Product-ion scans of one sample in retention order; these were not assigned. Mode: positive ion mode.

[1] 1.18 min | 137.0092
strong (>30%): 106.9996 116.0039
medium (5-30%): 90.9831 97.9925 99.9883 100.0153 106.9391 109.0068 116.9987 125.0105 133.0260 134.9192 134.9400 134.9793 135.0556 135.1181
weak (<5%): 98.9515 108.0139

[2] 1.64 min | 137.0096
strong (>30%): 106.9981 116.0041
medium (5-30%): 91.0569 97.9265 97.9943 98.9888 108.9961 114.9843 116.9280 116.9990 117.0141 118.9572 119.9664 121.0630 121.0893 123.9947 124.9738 125.0113 125.1051 134.9788

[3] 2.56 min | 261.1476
strong (>30%): 100.1102 113.9919 137.9071 140.9404 156.0124 162.9695 163.9730 166.0203 179.9701 180.9672 180.9859 184.0277 195.1158 197.9752 200.9767 203.0414 215.0811 217.9707 218.9358 219.9350 223.1099 229.1152

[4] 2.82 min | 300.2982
strong (>30%): 111.1039 123.0409 134.9851 138.1315 140.1436 150.0187 162.9753 163.1456 171.0444 180.9853 212.1144 221.0532 223.1244 224.9532 225.1024 240.9881 241.0307 257.2521 263.1992 263.7368 264.2397 298.3147

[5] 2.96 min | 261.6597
strong (>30%): 183.1351
medium (5-30%): 125.0286 130.0873 139.8177 168.0541 179.9625 184.1400 184.9014 201.0833 203.0407 204.1196 205.0148 210.0556 228.0975 236.9482 239.0972 245.1130 250.1261 253.0045 257.1072 259.1116 259.1949

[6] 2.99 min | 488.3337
strong (>30%): 228.1393 235.0984 237.1072 288.0889 301.0006 363.9125 378.1126 389.0752 392.1311 413.2714 414.2730 415.2740 470.2838 485.2303 486.2431
medium (5-30%): 255.0816 268.0143 382.0852 412.7476 430.2852 472.2752 473.8246

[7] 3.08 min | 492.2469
strong (>30%): 174.0288 175.1147 176.9310 214.8934 219.1174 234.8696 237.1654 243.2936 250.9479 280.0366 289.8987 358.0600 372.3922 381.2027 388.9537 396.9968 400.8599 401.2026 416.8448 474.1407 489.3032 490.2039

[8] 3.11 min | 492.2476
strong (>30%): 96.0346 134.0245 154.1653 180.9849 245.1124 247.0915 260.1408 288.9214 352.9158 369.1463 370.2406 372.1997 373.0640 390.0645 415.1031 427.2849 459.2240 464.1753 466.8930 473.2220 479.1099 489.3060

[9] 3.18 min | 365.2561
strong (>30%): 131.0739 165.0057 176.9918 179.1080 180.9930 206.8862 220.9384 226.8935 232.9369 249.1101 262.8594 286.3182 293.1328 295.1566 299.0633 301.0729 309.2940 310.0188 316.0355 321.1250 349.3476 363.1589

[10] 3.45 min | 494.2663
strong (>30%): 492.2116
medium (5-30%): 175.1531 176.0232 205.1229 226.9732 280.1848 288.9205 294.9363 319.9192 322.1975 327.8837 331.9752 332.3234 356.9291 361.3941 392.7989 412.2600 430.1422 448.9225 452.8733 465.1940 492.4754

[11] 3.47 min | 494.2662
strong (>30%): 492.2080
medium (5-30%): 168.9830 198.0378 226.9495 249.1939 254.0549 288.9257 316.3597 331.9901 350.8988 373.3818 400.1411 406.8081 410.4121 428.8767 460.1867 460.2678 461.2630 488.8308 490.8567 491.1830 492.3008

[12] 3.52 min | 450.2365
strong (>30%): 112.0362 209.0747 240.0811 240.7569 258.8761 268.0909 291.8620 292.0830 313.8974 335.0096 352.7236 355.1120 367.4225 368.9001 372.9509 375.0135 385.0096 386.2092 391.8216 413.1212 415.2270 422.2878

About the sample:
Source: Cyanobacteria
Acquired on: maXis
Preparation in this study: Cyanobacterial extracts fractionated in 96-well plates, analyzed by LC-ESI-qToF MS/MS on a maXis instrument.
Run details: method: LC-ESI-qToF MS/MS, maXis
Dataset: Cyanobacteria
Repository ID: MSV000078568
